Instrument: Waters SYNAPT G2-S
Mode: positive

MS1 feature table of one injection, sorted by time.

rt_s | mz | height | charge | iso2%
257 | 110.004 | 1.9e2 | - | -
257 | 191.913 | 1.1e2 | - | -
257 | 191.936 | 3.6e2 | - | -
257 | 141.976 | 3.0e2 | - | -
257 | 102.006 | 2.9e2 | - | -
257 | 182.957 | 2.1e2 | - | -
257 | 229.140 | 1.6e2 | - | -
257 | 138.982 | 1.4e2 | - | -
257 | 131.997 | 1.3e2 | - | -
257 | 168.995 | 1.1e2 | - | -
257 | 312.328 | 1.0e2 | - | -
258 | 176.979 | 3.1e2 | - | -
258 | 219.053 | 1.0e2 | - | -
259 | 207.981 | 1.3e2 | - | -
259 | 92.959 | 1.1e2 | - | -
259 | 241.878 | 1.5e2 | - | -
259 | 136.915 | 1.5e2 | - | -
259 | 122.090 | 9.7e1 | - | -
259 | 261.906 | 1.4e2 | - | -
259 | 140.955 | 7.9e1 | - | -
260 | 170.972 | 4.0e2 | - | -
260 | 126.980 | 2.1e2 | - | -
260 | 138.959 | 1.6e2 | - | -
260 | 156.956 | 1.6e2 | - | -
260 | 151.916 | 2.4e2 | - | -
260 | 214.138 | 2.3e2 | - | -
260 | 192.142 | 1.9e2 | - | -
260 | 177.941 | 1.3e2 | - | -
260 | 181.104 | 1.3e2 | - | -
260 | 93.968 | 1.2e2 | - | -
261 | 98.963 | 1.9e2 | - | -
261 | 139.957 | 1.8e2 | - | -
261 | 213.885 | 1.2e2 | - | -
261 | 247.891 | 8.1e1 | - | -
261 | 192.155 | 4.3e2 | - | -
261 | 126.964 | 2.9e2 | - | -
261 | 138.965 | 1.0e2 | - | -
261 | 158.954 | 5.5e1 | - | -
262 | 312.326 | 1.7e2 | - | -
262 | 124.949 | 1.5e2 | - | -
262 | 130.959 | 1.4e2 | - | -
262 | 144.975 | 9.5e1 | - | -
262 | 201.142 | 7.4e1 | - | -
262 | 217.100 | 3.8e2 | - | -
262 | 99.962 | 2.2e2 | - | -
262 | 177.121 | 2.1e2 | - | -
262 | 101.958 | 1.2e2 | - | -
262 | 186.917 | 8.2e1 | - | -
263 | 284.292 | 2.8e2 | - | -
263 | 246.860 | 2.1e2 | - | -
263 | 140.960 | 1.7e2 | - | -
263 | 145.028 | 1.7e2 | - | -
263 | 103.949 | 1.3e2 | - | -
263 | 177.952 | 6.2e1 | - | -
263 | 127.973 | 2.4e2 | - | -
263 | 178.118 | 2.2e2 | - | -
263 | 184.878 | 1.7e2 | - | -
263 | 222.121 | 1.6e2 | - | -
264 | 163.032 | 9.1e1 | - | -
266 | 111.961 | 3.2e2 | - | -
266 | 116.969 | 2.1e2 | - | -
266 | 177.943 | 1.3e2 | - | -
266 | 160.958 | 9.8e1 | - | -
266 | 115.957 | 8.2e1 | - | -
266 | 260.935 | 6.7e1 | - | -
266 | 413.273 | 1.7e2 | - | -
266 | 182.958 | 1.5e2 | - | -
266 | 131.077 | 1.3e2 | - | -
266 | 236.935 | 1.2e2 | - | -
266 | 218.151 | 9.8e1 | - | -
267 | 191.937 | 4.0e2 | - | -
267 | 317.050 | 7.9e1 | - | -
267 | 192.935 | 1.4e2 | - | -
267 | 429.247 | 1.4e2 | - | -
267 | 258.884 | 1.2e2 | - | -
268 | 149.018 | 2.8e2 | - | -
268 | 137.958 | 3.1e2 | - | -
268 | 126.980 | 2.2e2 | - | -
268 | 172.128 | 1.9e2 | - | -
268 | 172.972 | 1.1e2 | - | -
268 | 187.122 | 7.8e1 | - | -
269 | 200.141 | 3.2e2 | - | -
269 | 184.988 | 2.0e2 | - | -
269 | 103.948 | 1.4e2 | - | -
269 | 279.863 | 1.3e2 | - | -
269 | 138.967 | 7.6e1 | - | -
269 | 192.944 | 2.2e2 | - | -
269 | 118.079 | 1.4e2 | - | -
269 | 176.980 | 1.4e2 | - | -
269 | 102.947 | 1.1e2 | - | -
270 | 131.943 | 1.6e2 | - | -
270 | 184.881 | 1.5e2 | - | -
270 | 122.054 | 1.2e2 | - | -
270 | 150.909 | 9.3e1 | - | -
270 | 92.994 | 9.1e1 | - | -
270 | 144.986 | 8.9e1 | - | -
270 | 199.177 | 1.9e2 | - | -
270 | 157.076 | 1.7e2 | - | -
270 | 195.116 | 1.3e2 | - | -
270 | 209.978 | 9.5e1 | - | -
270 | 309.938 | 9.2e1 | - | -
271 | 102.006 | 4.3e2 | - | -
271 | 193.925 | 1.8e2 | - | -
271 | 236.938 | 1.7e2 | - | -
271 | 229.139 | 1.1e2 | - | -
271 | 194.114 | 2.8e2 | - | -
271 | 139.958 | 9.8e1 | - | -
271 | 155.113 | 7.4e1 | - | -
272 | 125.980 | 2.5e2 | - | -
272 | 161.090 | 2.3e2 | - | -
272 | 178.117 | 1.4e2 | - | -
272 | 209.925 | 2.2e2 | - | -
272 | 170.092 | 1.3e2 | - | -
272 | 116.022 | 1.0e2 | - | -
272 | 140.060 | 8.3e1 | - | -
272 | 131.923 | 3.2e2 | - | -
272 | 130.002 | 2.1e2 | - | -
272 | 152.973 | 1.3e2 | - | -
272 | 157.997 | 1.0e2 | - | -
273 | 156.957 | 1.4e2 | - | -
273 | 88.974 | 8.3e1 | - | -
273 | 184.878 | 2.4e2 | - | -
273 | 98.964 | 1.9e2 | - | -
273 | 124.949 | 1.3e2 | - | -
274 | 192.139 | 1.7e2 | - | -
274 | 130.058 | 1.7e2 | - | -
274 | 142.957 | 1.6e2 | - | -
275 | 137.958 | 4.6e2 | - | -
275 | 171.145 | 2.4e2 | - | -
275 | 281.098 | 1.5e2 | - | -
275 | 88.945 | 1.1e2 | - | -
275 | 181.981 | 9.3e1 | - | -
275 | 164.122 | 7.0e1 | - | -
275 | 222.954 | 6.6e1 | - | -
275 | 192.944 | 2.1e2 | - | -
275 | 284.235 | 1.6e2 | - | -
275 | 288.921 | 1.2e2 | - | -
275 | 182.130 | 9.7e1 | - | -
276 | 197.124 | 2.6e2 | - | -
276 | 145.030 | 1.7e2 | - | -
276 | 163.033 | 1.4e2 | - | -
276 | 110.002 | 1.3e2 | - | -
276 | 219.895 | 1.0e2 | - | -
276 | 233.095 | 9.2e1 | - | -
276 | 89.933 | 8.2e1 | - | -
276 | 241.100 | 7.8e1 | - | -
276 | 126.965 | 2.5e2 | - | -
276 | 187.119 | 1.3e2 | - | -
276 | 172.970 | 9.5e1 | - | -
277 | 131.925 | 1.6e2 | - | -
277 | 105.026 | 1.4e2 | - | -
277 | 167.912 | 8.1e1 | - | -
279 | 181.102 | 2.7e2 | - | -
279 | 130.960 | 1.8e2 | - | -
279 | 112.949 | 1.5e2 | - | -
279 | 138.964 | 1.2e2 | - | -
279 | 174.144 | 2.2e2 | - | -
279 | 102.007 | 2.0e2 | - | -
279 | 229.136 | 1.6e2 | - | -
279 | 136.069 | 8.4e1 | - | -
280 | 78.977 | 5.8e1 | - | -
280 | 195.119 | 1.6e2 | - | -
280 | 309.937 | 1.3e2 | - | -
280 | 177.942 | 1.3e2 | - | -
281 | 214.137 | 3.6e2 | - | -
281 | 114.959 | 2.1e2 | - | -
281 | 284.294 | 2.1e2 | - | -
281 | 172.971 | 1.8e2 | - | -
281 | 86.945 | 9.9e1 | - | -
281 | 86.011 | 1.7e2 | - | -
281 | 177.120 | 1.5e2 | - | -
282 | 191.936 | 3.6e2 | - | -
282 | 181.927 | 2.9e2 | - | -
282 | 195.116 | 1.7e2 | - | -
282 | 135.074 | 1.7e2 | - | -
282 | 90.969 | 1.3e2 | - | -
282 | 183.108 | 3.4e2 | - | -
282 | 197.123 | 1.4e2 | - | -
283 | 279.864 | 2.3e2 | - | -
283 | 429.248 | 2.0e2 | - | -
283 | 136.925 | 2.0e2 | - | -
283 | 138.956 | 1.9e2 | - | -
283 | 88.974 | 9.8e1 | - | -
283 | 140.994 | 7.9e1 | - | -
283 | 166.954 | 2.4e2 | - | -
283 | 184.988 | 2.3e2 | - | -
283 | 233.072 | 2.1e2 | - | -
283 | 140.060 | 1.6e2 | - | -
284 | 140.960 | 2.2e2 | - | -
284 | 136.915 | 2.2e2 | - | -
284 | 199.176 | 2.0e2 | - | -
284 | 135.985 | 1.6e2 | - | -
284 | 181.105 | 1.2e2 | - | -
284 | 140.997 | 1.1e2 | - | -
284 | 241.883 | 8.8e1 | - | -
284 | 194.936 | 8.1e1 | - | -
285 | 170.091 | 2.6e2 | - | -
285 | 284.236 | 2.6e2 | - | -
285 | 151.917 | 2.1e2 | - | -
285 | 202.139 | 1.8e2 | - | -
285 | 357.844 | 8.5e1 | - | -
286 | 190.928 | 3.5e2 | - | -
286 | 140.953 | 8.8e1 | - | -
286 | 179.913 | 8.6e1 | - | -
286 | 171.143 | 3.6e2 | - | -
286 | 142.958 | 2.6e2 | - | -
286 | 193.156 | 9.4e1 | - | -
287 | 219.048 | 2.5e2 | - | -
287 | 218.153 | 9.1e1 | - | -
287 | 222.955 | 8.7e1 | - | -
287 | 284.294 | 3.0e2 | - | -
287 | 122.090 | 1.2e2 | - | -
288 | 218.104 | 4.1e2 | - | -
288 | 182.956 | 3.5e2 | - | -
288 | 124.949 | 1.2e2 | - | -
288 | 161.006 | 2.1e2 | - | -
288 | 140.991 | 9.6e1 | - | -
289 | 209.977 | 7.8e1 | - | -
289 | 179.059 | 7.3e1 | - | -
289 | 154.977 | 1.8e2 | - | -
289 | 236.936 | 1.4e2 | - | -
289 | 235.166 | 9.3e1 | - | -
291 | 137.958 | 3.6e2 | - | -
291 | 116.969 | 2.1e2 | - | -
291 | 229.139 | 2.0e2 | - | -
291 | 130.001 | 1.7e2 | - | -
291 | 111.085 | 1.4e2 | - | -
291 | 166.953 | 2.8e2 | - | -
291 | 413.271 | 2.6e2 | - | -
291 | 161.090 | 2.1e2 | - | -
291 | 138.965 | 2.0e2 | - | -
291 | 190.931 | 1.4e2 | - | -
292 | 156.036 | 3.8e2 | - | -
292 | 130.059 | 3.0e2 | - | -
292 | 209.924 | 2.6e2 | - | -
292 | 99.962 | 1.7e2 | - | -
292 | 109.962 | 1.6e2 | - | -
292 | 258.885 | 9.9e1 | - | -
293 | 142.955 | 1.4e2 | - | -
293 | 102.005 | 2.7e2 | - | -
293 | 222.956 | 1.7e2 | - | -
293 | 172.128 | 1.7e2 | - | -
293 | 126.980 | 1.6e2 | - | -
293 | 92.959 | 1.2e2 | - | -
293 | 108.075 | 1.5e2 | - | -
293 | 201.883 | 1.1e2 | - | -
293 | 307.861 | 1.0e2 | - | -
293 | 97.954 | 1.5e2 | - | -
293 | 247.889 | 1.5e2 | - | -
294 | 197.123 | 2.2e2 | - | -
294 | 135.985 | 1.5e2 | - | -
294 | 214.137 | 1.5e2 | - | -
294 | 235.023 | 9.5e1 | - | -
294 | 192.944 | 2.9e2 | - | -
294 | 208.130 | 9.7e1 | - | -
294 | 124.948 | 8.1e1 | - | -
295 | 301.079 | 4.1e2 | - | -
295 | 100.950 | 3.1e2 | - | -
295 | 131.944 | 1.8e2 | - | -
295 | 117.927 | 1.2e2 | - | -
296 | 136.925 | 1.0e2 | - | -
296 | 177.121 | 2.1e2 | - | -
296 | 89.933 | 1.6e2 | - | -
296 | 241.881 | 1.6e2 | - | -
297 | 134.935 | 2.2e2 | - | -
297 | 152.973 | 1.3e2 | - | -
297 | 93.967 | 1.2e2 | - | -
297 | 191.936 | 4.4e2 | - | -
297 | 161.006 | 3.2e2 | - | -
297 | 195.118 | 3.0e2 | - | -
297 | 190.928 | 2.9e2 | - | -
297 | 268.909 | 2.6e2 | - | -
297 | 135.075 | 2.1e2 | - | -
297 | 145.030 | 1.1e2 | - | -
298 | 192.142 | 1.6e2 | - | -
298 | 272.877 | 1.3e2 | - | -
298 | 200.141 | 4.2e2 | - | -
298 | 154.975 | 2.3e2 | - | -
298 | 163.033 | 1.3e2 | - | -
298 | 261.129 | 1.3e2 | - | -
298 | 158.090 | 9.7e1 | - | -
299 | 173.042 | 2.2e2 | - | -
299 | 184.989 | 1.9e2 | - | -
299 | 158.080 | 1.7e2 | - | -
299 | 208.939 | 1.2e2 | - | -
299 | 157.997 | 1.2e2 | - | -
299 | 163.106 | 1.1e2 | - | -
300 | 138.957 | 1.3e2 | - | -
300 | 414.276 | 8.8e1 | - | -
302 | 195.908 | 3.8e2 | - | -
302 | 233.076 | 3.3e2 | - | -
302 | 268.909 | 3.2e2 | - | -
302 | 151.917 | 1.9e2 | - | -
302 | 138.965 | 1.9e2 | - | -
302 | 284.235 | 1.7e2 | - | -
302 | 177.943 | 1.4e2 | - | -
302 | 158.954 | 1.3e2 | - | -
302 | 127.950 | 1.0e2 | - | -
302 | 174.121 | 8.6e1 | - | -
304 | 142.959 | 2.5e2 | - | -
304 | 131.945 | 1.4e2 | - | -
304 | 181.927 | 1.8e2 | - | -
304 | 312.325 | 1.4e2 | - | -
304 | 139.957 | 1.4e2 | - | -
304 | 140.959 | 2.6e2 | - | -
304 | 94.958 | 2.3e2 | - | -
304 | 191.913 | 1.5e2 | - | -
304 | 114.964 | 1.2e2 | - | -
304 | 223.905 | 1.2e2 | - | -
304 | 171.028 | 5.9e1 | - | -
305 | 182.958 | 3.1e2 | - | -
305 | 279.863 | 3.1e2 | 1 | -
305 | 181.103 | 1.3e2 | - | -
306 | 218.106 | 2.5e2 | - | -
306 | 181.929 | 2.4e2 | - | -
306 | 174.142 | 2.0e2 | - | -
306 | 97.955 | 1.1e2 | - | -
307 | 149.017 | 2.7e2 | - | -
307 | 174.145 | 1.6e2 | - | -
307 | 154.974 | 1.4e2 | - | -
307 | 122.053 | 1.2e2 | - | -
308 | 116.969 | 2.4e2 | - | -
308 | 99.962 | 1.3e2 | - | -
308 | 383.262 | 1.3e2 | - | -
308 | 130.962 | 1.1e2 | - | -
308 | 277.126 | 1.0e2 | - | -
308 | 250.952 | 8.7e1 | - | -
308 | 199.174 | 1.3e2 | - | -
308 | 131.944 | 1.1e2 | - | -
308 | 275.886 | 1.0e2 | - | -
308 | 222.123 | 1.0e2 | - | -
308 | 229.138 | 8.0e1 | - | -
309 | 104.003 | 2.6e2 | - | -
309 | 144.075 | 2.2e2 | - | -
309 | 209.926 | 2.1e2 | - | -
309 | 204.112 | 1.9e2 | - | -
309 | 125.100 | 1.7e2 | - | -
309 | 93.967 | 1.1e2 | - | -
309 | 135.985 | 1.1e2 | - | -
309 | 199.090 | 1.0e2 | - | -
309 | 230.887 | 2.5e2 | - | -
309 | 114.958 | 1.8e2 | - | -
309 | 105.026 | 1.5e2 | - | -
309 | 246.859 | 1.3e2 | - | -
309 | 102.006 | 3.4e2 | - | -
309 | 103.948 | 1.0e2 | - | -
310 | 127.972 | 2.0e2 | - | -
311 | 187.090 | 2.6e2 | - | -
311 | 312.330 | 2.1e2 | - | -
311 | 201.882 | 1.7e2 | - | -
311 | 208.940 | 1.2e2 | - | -
311 | 101.956 | 1.2e2 | - | -
311 | 179.058 | 1.6e2 | - | -
312 | 138.984 | 1.4e2 | - | -
312 | 171.144 | 2.8e2 | - | -
312 | 116.969 | 2.3e2 | - | -
312 | 281.097 | 1.0e2 | - | -
313 | 367.267 | 1.1e2 | - | -
313 | 131.998 | 1.1e2 | - | -
313 | 126.965 | 3.3e2 | - | -
313 | 118.080 | 1.5e2 | - | -
313 | 177.943 | 1.0e2 | - | -
314 | 192.944 | 2.8e2 | - | -
314 | 200.141 | 3.2e2 | - | -
314 | 197.123 | 2.2e2 | - | -
314 | 184.987 | 2.0e2 | - | -
314 | 187.120 | 1.8e2 | - | -
314 | 192.141 | 1.5e2 | - | -
316 | 100.925 | 1.6e2 | - | -
317 | 130.959 | 3.4e2 | - | -
317 | 312.325 | 2.0e2 | - | -
317 | 161.091 | 2.0e2 | - | -
317 | 258.887 | 1.4e2 | - | -
317 | 139.957 | 1.3e2 | - | -
317 | 115.000 | 1.1e2 | - | -
317 | 199.177 | 1.9e2 | - | -
317 | 92.959 | 1.6e2 | - | -
317 | 209.927 | 1.3e2 | - | -
317 | 229.139 | 1.2e2 | - | -
317 | 247.891 | 1.1e2 | - | -
317 | 154.976 | 9.1e1 | - | -
318 | 127.974 | 2.0e2 | - | -
318 | 171.142 | 1.7e2 | - | -
318 | 158.955 | 1.6e2 | - | -
318 | 140.995 | 1.2e2 | - | -
318 | 277.125 | 1.1e2 | - | -
319 | 100.950 | 3.0e2 | - | -
319 | 172.972 | 1.7e2 | - | -
319 | 97.954 | 1.3e2 | - | -
320 | 170.972 | 4.5e2 | - | -
320 | 130.960 | 3.4e2 | - | -
320 | 166.952 | 1.9e2 | - | -
320 | 170.092 | 1.8e2 | - | -
320 | 195.117 | 1.6e2 | - | -
320 | 115.957 | 1.5e2 | - | -
320 | 201.883 | 1.1e2 | - | -
320 | 127.949 | 6.6e1 | - | -
321 | 181.104 | 2.1e2 | - | -
321 | 284.237 | 2.0e2 | - | -
321 | 118.080 | 1.8e2 | - | -
